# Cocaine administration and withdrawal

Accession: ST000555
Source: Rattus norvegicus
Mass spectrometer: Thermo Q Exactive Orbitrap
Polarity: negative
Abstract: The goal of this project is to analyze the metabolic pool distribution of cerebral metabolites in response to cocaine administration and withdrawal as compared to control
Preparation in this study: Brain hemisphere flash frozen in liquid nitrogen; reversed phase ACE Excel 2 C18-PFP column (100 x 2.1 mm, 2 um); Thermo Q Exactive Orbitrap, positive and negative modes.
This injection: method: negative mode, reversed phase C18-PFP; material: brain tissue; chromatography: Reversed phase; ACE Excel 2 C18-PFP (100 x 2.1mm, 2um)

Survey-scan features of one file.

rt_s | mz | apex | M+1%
32 | 356.0 | 8.0e3 | -
32 | 291.1 | 7.9e3 | -
32 | 380.0 | 3.9e4 | 12
32 | 339.0 | 1.9e4 | -
33 | 340.1 | 1.1e4 | -
33 | 189.5 | 9.8e3 | -
33 | 298.0 | 2.6e4 | -
33 | 304.1 | 1.4e4 | 23
33 | 241.1 | 7.9e3 | -
34 | 205.0 | 2.6e4 | 13
34 | 275.0 | 2.5e4 | -
34 | 185.0 | 1.7e4 | -
34 | 167.0 | 1.6e4 | 12
34 | 214.9 | 1.3e4 | -
34 | 191.0 | 1.2e4 | 20
34 | 127.0 | 1.2e4 | -
34 | 579.0 | 2.3e4 | 22
34 | 313.0 | 8.9e3 | -
35 | 552.8 | 2.6e4 | -
35 | 139.0 | 9.3e3 | -
35 | 163.0 | 7.6e3 | -
35 | 129.0 | 4.1e4 | -
35 | 560.0 | 3.8e4 | -
35 | 586.4 | 3.1e4 | -
35 | 464.7 | 2.5e4 | -
35 | 650.5 | 2.4e4 | -
35 | 103.1 | 1.7e4 | -
35 | 153.0 | 1.5e4 | -
35 | 209.0 | 1.3e4 | -
35 | 133.1 | 1.2e4 | -
36 | 282.0 | 3.0e4 | -
36 | 372.0 | 3.0e4 | -
36 | 593.6 | 2.7e4 | 59
36 | 99.0 | 2.6e4 | -
36 | 472.0 | 2.2e4 | 13
36 | 495.0 | 1.7e4 | -
36 | 130.1 | 1.5e4 | -
36 | 319.0 | 1.0e4 | -
36 | 115.0 | 9.8e3 | -
36 | 155.1 | 8.7e3 | -
36 | 456.8 | 8.7e3 | 28
36 | 461.0 | 8.1e3 | -
36 | 131.1 | 3.6e4 | -
36 | 188.0 | 3.2e4 | -
36 | 769.6 | 1.8e4 | -
36 | 735.5 | 1.6e4 | -
36 | 601.0 | 1.3e4 | -
36 | 558.9 | 9.8e3 | -
36 | 632.6 | 9.4e3 | -
36 | 231.1 | 8.0e3 | -
37 | 573.8 | 3.8e4 | -
37 | 953.7 | 3.8e4 | -
37 | 87.0 | 3.7e4 | -
37 | 378.9 | 3.6e4 | 27
37 | 777.8 | 3.2e4 | 39
37 | 898.8 | 3.2e4 | 66
37 | 636.7 | 2.9e4 | -
37 | 918.8 | 2.9e4 | 52
37 | 637.7 | 2.2e4 | -
37 | 917.8 | 1.9e4 | -
37 | 736.2 | 1.8e4 | -
37 | 997.8 | 1.6e4 | -
37 | 85.1 | 1.3e4 | -
37 | 571.9 | 1.1e4 | -
37 | 447.0 | 7.3e3 | -
37 | 800.8 | 4.1e4 | -
37 | 842.9 | 4.0e4 | 40
37 | 113.0 | 4.0e4 | -
37 | 463.2 | 3.7e4 | -
37 | 659.8 | 3.7e4 | 66
37 | 703.0 | 3.3e4 | -
37 | 758.9 | 3.0e4 | -
37 | 722.9 | 2.8e4 | -
37 | 940.8 | 2.7e4 | -
37 | 561.1 | 2.2e4 | -
37 | 613.5 | 2.1e4 | -
37 | 538.9 | 2.1e4 | -
37 | 853.7 | 2.0e4 | -
37 | 483.0 | 1.9e4 | -
37 | 111.1 | 1.7e4 | -
37 | 905.0 | 1.7e4 | -
37 | 679.8 | 1.6e4 | 54
37 | 817.0 | 1.4e4 | -
37 | 994.8 | 1.2e4 | -
37 | 961.8 | 9.7e3 | -
37 | 203.2 | 7.1e3 | -
37 | 515.7 | 4.0e4 | -
37 | 938.8 | 3.9e4 | -
37 | 927.9 | 3.6e4 | -
37 | 830.0 | 3.6e4 | -
37 | 885.8 | 3.5e4 | 60
37 | 787.9 | 3.5e4 | -
37 | 971.0 | 3.2e4 | -
37 | 658.9 | 3.1e4 | -
37 | 287.1 | 3.1e4 | -
37 | 764.8 | 3.0e4 | 27
37 | 937.9 | 3.0e4 | -
37 | 591.9 | 2.9e4 | -
37 | 793.9 | 2.9e4 | -
37 | 618.9 | 2.3e4 | -
37 | 947.8 | 2.3e4 | -
37 | 478.0 | 2.2e4 | -
37 | 862.8 | 1.6e4 | -
37 | 160.1 | 1.5e4 | -
37 | 127.0 | 1.5e4 | -
37 | 976.0 | 1.4e4 | -
37 | 614.0 | 1.3e4 | -
37 | 316.0 | 1.2e4 | -
37 | 933.8 | 9.7e3 | -
37 | 389.0 | 9.7e3 | -
37 | 985.8 | 8.4e3 | -
38 | 361.0 | 3.9e4 | -
38 | 839.8 | 3.5e4 | -
38 | 437.0 | 2.3e4 | -
38 | 731.0 | 2.0e4 | 44
38 | 583.9 | 1.8e4 | -
38 | 894.9 | 1.5e4 | -
38 | 717.1 | 1.2e4 | -
38 | 392.1 | 9.4e3 | -
38 | 921.9 | 7.0e3 | -
38 | 302.1 | 3.5e4 | -
38 | 257.1 | 2.6e4 | -
38 | 198.1 | 2.0e4 | -
38 | 447.9 | 1.8e4 | -
38 | 149.1 | 1.2e4 | -
38 | 105.0 | 1.1e4 | -
39 | 217.1 | 3.8e4 | -
39 | 350.0 | 3.8e4 | -
39 | 228.7 | 3.2e4 | -
39 | 271.1 | 2.8e4 | -
39 | 307.1 | 2.6e4 | -
39 | 266.0 | 2.6e4 | -
39 | 253.1 | 2.5e4 | -
39 | 449.8 | 2.5e4 | -
39 | 413.1 | 2.4e4 | -
39 | 355.0 | 2.3e4 | -
39 | 804.3 | 1.8e4 | -
39 | 639.0 | 1.6e4 | -
39 | 512.9 | 1.6e4 | -
39 | 413.9 | 1.6e4 | -
39 | 208.0 | 3.9e4 | -
39 | 319.8 | 3.7e4 | -
39 | 224.0 | 3.7e4 | -
39 | 708.3 | 3.2e4 | -
39 | 873.3 | 3.0e4 | -
39 | 292.0 | 2.9e4 | -
39 | 466.9 | 2.8e4 | -
39 | 205.0 | 2.7e4 | -
39 | 488.9 | 2.7e4 | -
39 | 688.9 | 2.6e4 | 69
39 | 445.2 | 2.5e4 | -
39 | 800.1 | 2.5e4 | -
39 | 828.0 | 2.4e4 | -
39 | 754.2 | 2.4e4 | -
39 | 663.9 | 2.4e4 | -
39 | 608.0 | 2.3e4 | 57
39 | 560.9 | 2.1e4 | -
39 | 582.0 | 2.1e4 | -
39 | 483.8 | 2.1e4 | -
39 | 448.9 | 2.0e4 | -
39 | 533.7 | 2.0e4 | -
39 | 792.3 | 2.0e4 | -
39 | 563.0 | 1.9e4 | -
39 | 781.8 | 1.9e4 | -
39 | 998.9 | 1.9e4 | -
39 | 516.6 | 1.8e4 | -
39 | 370.9 | 1.8e4 | -
39 | 673.9 | 1.8e4 | -
39 | 760.0 | 1.7e4 | -
39 | 695.5 | 1.7e4 | -
39 | 736.8 | 1.7e4 | -
39 | 774.9 | 1.6e4 | -
39 | 954.5 | 1.6e4 | -
39 | 781.0 | 1.6e4 | -
39 | 602.8 | 1.5e4 | -
39 | 512.0 | 1.5e4 | -
39 | 584.9 | 1.5e4 | -
39 | 598.9 | 1.4e4 | -
39 | 361.9 | 1.4e4 | -
39 | 940.5 | 1.4e4 | -
39 | 479.0 | 1.4e4 | -
39 | 459.9 | 1.3e4 | -
39 | 718.9 | 1.3e4 | -
39 | 226.0 | 1.2e4 | -
39 | 417.0 | 1.2e4 | -
39 | 329.9 | 4.2e4 | -
39 | 295.9 | 3.8e4 | -
39 | 344.7 | 3.7e4 | -
39 | 650.8 | 3.7e4 | -
39 | 652.0 | 3.6e4 | -
39 | 473.9 | 3.4e4 | -
39 | 794.8 | 3.3e4 | 64
39 | 665.9 | 3.3e4 | -
39 | 910.6 | 3.3e4 | 59
39 | 823.9 | 3.2e4 | -
39 | 743.0 | 3.2e4 | -
39 | 779.0 | 3.1e4 | -
39 | 842.1 | 3.1e4 | -
39 | 837.8 | 3.1e4 | -
39 | 987.7 | 3.0e4 | -
39 | 756.9 | 3.0e4 | -
39 | 377.0 | 3.0e4 | -
39 | 835.9 | 2.9e4 | -
39 | 807.5 | 2.9e4 | -
39 | 636.0 | 2.8e4 | -
39 | 526.9 | 2.7e4 | -
39 | 646.2 | 2.6e4 | -
39 | 818.5 | 2.6e4 | -
39 | 751.7 | 2.6e4 | 61
39 | 888.0 | 2.6e4 | -
39 | 511.0 | 2.5e4 | -
39 | 962.3 | 2.5e4 | -
39 | 748.8 | 2.5e4 | -
39 | 563.9 | 2.4e4 | -
39 | 545.1 | 2.4e4 | 54
39 | 696.0 | 2.4e4 | -
39 | 223.1 | 2.3e4 | -
39 | 858.0 | 2.3e4 | -
39 | 494.9 | 2.3e4 | 48
39 | 813.9 | 2.3e4 | -
39 | 813.0 | 2.3e4 | -
39 | 716.6 | 2.3e4 | -
39 | 503.9 | 2.3e4 | -
39 | 456.0 | 2.3e4 | -
39 | 406.9 | 2.2e4 | -
39 | 682.9 | 2.2e4 | -
39 | 693.0 | 2.2e4 | -
39 | 870.7 | 2.2e4 | -
39 | 423.8 | 2.2e4 | -
39 | 939.8 | 2.2e4 | -
39 | 672.9 | 2.1e4 | -
39 | 433.0 | 2.1e4 | -
39 | 706.0 | 2.1e4 | -
39 | 863.5 | 2.1e4 | -
39 | 578.9 | 2.0e4 | -
39 | 521.0 | 2.0e4 | -
39 | 638.1 | 2.0e4 | -
39 | 803.7 | 2.0e4 | -
39 | 541.0 | 2.0e4 | -
39 | 610.9 | 2.0e4 | -
39 | 820.1 | 2.0e4 | -
39 | 732.8 | 1.9e4 | -
39 | 597.9 | 1.8e4 | -
39 | 699.8 | 1.8e4 | -
39 | 600.0 | 1.8e4 | -
39 | 737.7 | 1.8e4 | -
39 | 523.9 | 1.8e4 | -
39 | 735.7 | 1.8e4 | -
39 | 550.7 | 1.8e4 | -
39 | 535.9 | 1.7e4 | -
39 | 694.9 | 1.7e4 | -
39 | 951.7 | 1.6e4 | -
39 | 534.8 | 1.6e4 | -
39 | 211.1 | 1.6e4 | -
39 | 700.9 | 1.6e4 | -
39 | 809.9 | 1.6e4 | -
39 | 867.6 | 1.6e4 | -
39 | 718.0 | 1.6e4 | -
39 | 577.9 | 1.6e4 | -
39 | 728.9 | 1.5e4 | -
39 | 249.1 | 1.5e4 | -
39 | 590.0 | 1.4e4 | -
39 | 566.9 | 1.4e4 | -
39 | 723.7 | 1.4e4 | -
39 | 764.0 | 1.4e4 | -
40 | 304.0 | 3.9e4 | -
40 | 626.1 | 3.3e4 | -
40 | 229.0 | 3.2e4 | -
40 | 741.8 | 3.1e4 | -
40 | 815.9 | 3.0e4 | -
40 | 639.8 | 2.9e4 | -
40 | 817.5 | 2.8e4 | -
40 | 743.8 | 2.7e4 | -
40 | 882.0 | 2.7e4 | 38
40 | 457.9 | 2.7e4 | -
40 | 269.0 | 2.6e4 | -
40 | 891.9 | 2.5e4 | -
40 | 932.0 | 2.5e4 | -
40 | 504.9 | 2.5e4 | -
40 | 847.9 | 2.5e4 | -
40 | 661.6 | 2.4e4 | -
40 | 834.8 | 2.4e4 | -
40 | 480.9 | 2.4e4 | -
40 | 324.0 | 2.4e4 | -
40 | 435.0 | 2.4e4 | -
40 | 671.0 | 2.3e4 | -
40 | 291.1 | 2.3e4 | -
40 | 691.8 | 2.3e4 | -
40 | 784.9 | 2.3e4 | -
40 | 902.8 | 2.3e4 | -
40 | 775.7 | 2.2e4 | 70
40 | 854.7 | 2.2e4 | -
40 | 923.2 | 2.2e4 | -
40 | 868.8 | 2.2e4 | -
40 | 507.8 | 2.2e4 | -
40 | 879.1 | 2.2e4 | -
40 | 821.3 | 2.2e4 | -
40 | 991.7 | 2.1e4 | -
40 | 383.9 | 2.0e4 | -
40 | 576.8 | 2.0e4 | -
40 | 857.0 | 1.9e4 | -
40 | 930.8 | 1.9e4 | -
40 | 641.9 | 1.9e4 | -
40 | 747.4 | 1.8e4 | -
40 | 539.9 | 1.8e4 | -
40 | 958.7 | 1.8e4 | -
40 | 418.0 | 1.8e4 | -
40 | 549.8 | 1.7e4 | -
40 | 635.0 | 1.7e4 | -
40 | 685.9 | 1.7e4 | -
40 | 623.0 | 1.6e4 | -
40 | 588.9 | 1.6e4 | -
40 | 580.8 | 1.6e4 | -
40 | 900.9 | 1.6e4 | -
40 | 555.8 | 1.6e4 | -
40 | 831.8 | 1.5e4 | -
40 | 783.9 | 1.5e4 | -
40 | 458.9 | 1.5e4 | -
40 | 914.9 | 1.5e4 | -
40 | 207.0 | 1.5e4 | -
40 | 629.9 | 1.5e4 | -
40 | 915.8 | 1.4e4 | -
40 | 493.9 | 1.4e4 | -
40 | 502.9 | 1.4e4 | -
40 | 924.8 | 1.0e4 | -
40 | 402.0 | 4.1e4 | -
40 | 131.1 | 4.1e4 | -
40 | 398.0 | 3.6e4 | -
40 | 311.1 | 3.2e4 | -
40 | 400.0 | 3.2e4 | -
40 | 331.2 | 3.2e4 | -
40 | 416.0 | 3.1e4 | -
40 | 934.8 | 3.0e4 | -
40 | 801.8 | 3.0e4 | 34
40 | 992.9 | 3.0e4 | -
40 | 945.7 | 3.0e4 | -
40 | 431.9 | 2.9e4 | -
40 | 929.4 | 2.8e4 | 88
40 | 850.7 | 2.7e4 | -
40 | 393.0 | 2.5e4 | -
40 | 682.0 | 2.5e4 | -
40 | 409.0 | 2.5e4 | -
40 | 685.5 | 2.5e4 | -
40 | 948.8 | 2.5e4 | 67
40 | 739.8 | 2.4e4 | -
40 | 833.9 | 2.4e4 | -
40 | 293.1 | 2.3e4 | -
40 | 789.8 | 2.3e4 | -
40 | 626.8 | 2.3e4 | -
40 | 859.8 | 2.3e4 | -
40 | 453.9 | 2.1e4 | -
40 | 721.7 | 2.1e4 | -
40 | 426.0 | 2.1e4 | -
40 | 845.9 | 2.1e4 | -
40 | 972.0 | 2.0e4 | 85
40 | 981.4 | 2.0e4 | -
40 | 614.9 | 1.9e4 | -
40 | 828.8 | 1.8e4 | -
40 | 339.1 | 1.8e4 | -
40 | 889.3 | 1.8e4 | -
40 | 713.9 | 1.7e4 | -
40 | 787.0 | 1.7e4 | -
40 | 852.0 | 1.7e4 | -
40 | 968.9 | 1.7e4 | -
40 | 773.6 | 1.6e4 | -
40 | 726.9 | 1.6e4 | -
40 | 521.8 | 1.6e4 | -
40 | 501.0 | 1.6e4 | -
40 | 557.1 | 1.4e4 | -
40 | 658.0 | 1.4e4 | -
40 | 641.1 | 1.3e4 | -
40 | 424.8 | 1.3e4 | -
40 | 275.1 | 1.3e4 | -
41 | 441.9 | 4.1e4 | -
41 | 443.0 | 4.0e4 | -
41 | 935.7 | 3.9e4 | -
41 | 270.0 | 3.7e4 | -
41 | 621.6 | 3.6e4 | -
41 | 268.0 | 3.2e4 | -
41 | 791.1 | 2.6e4 | -
41 | 285.0 | 2.6e4 | -
41 | 218.8 | 2.4e4 | -
41 | 880.0 | 2.4e4 | -
41 | 438.9 | 2.1e4 | -
41 | 284.1 | 2.1e4 | -
41 | 370.1 | 1.9e4 | -
41 | 876.5 | 1.9e4 | -
41 | 998.6 | 1.9e4 | -
41 | 499.9 | 1.9e4 | -
41 | 423.1 | 1.8e4 | -
41 | 440.0 | 1.8e4 | -
41 | 523.0 | 1.7e4 | -
41 | 916.4 | 1.7e4 | -
41 | 760.8 | 1.6e4 | -
41 | 922.0 | 1.6e4 | -
41 | 474.9 | 1.5e4 | -
41 | 927.5 | 1.5e4 | -
41 | 796.8 | 1.5e4 | -
41 | 631.8 | 1.4e4 | -
41 | 567.9 | 1.3e4 | -
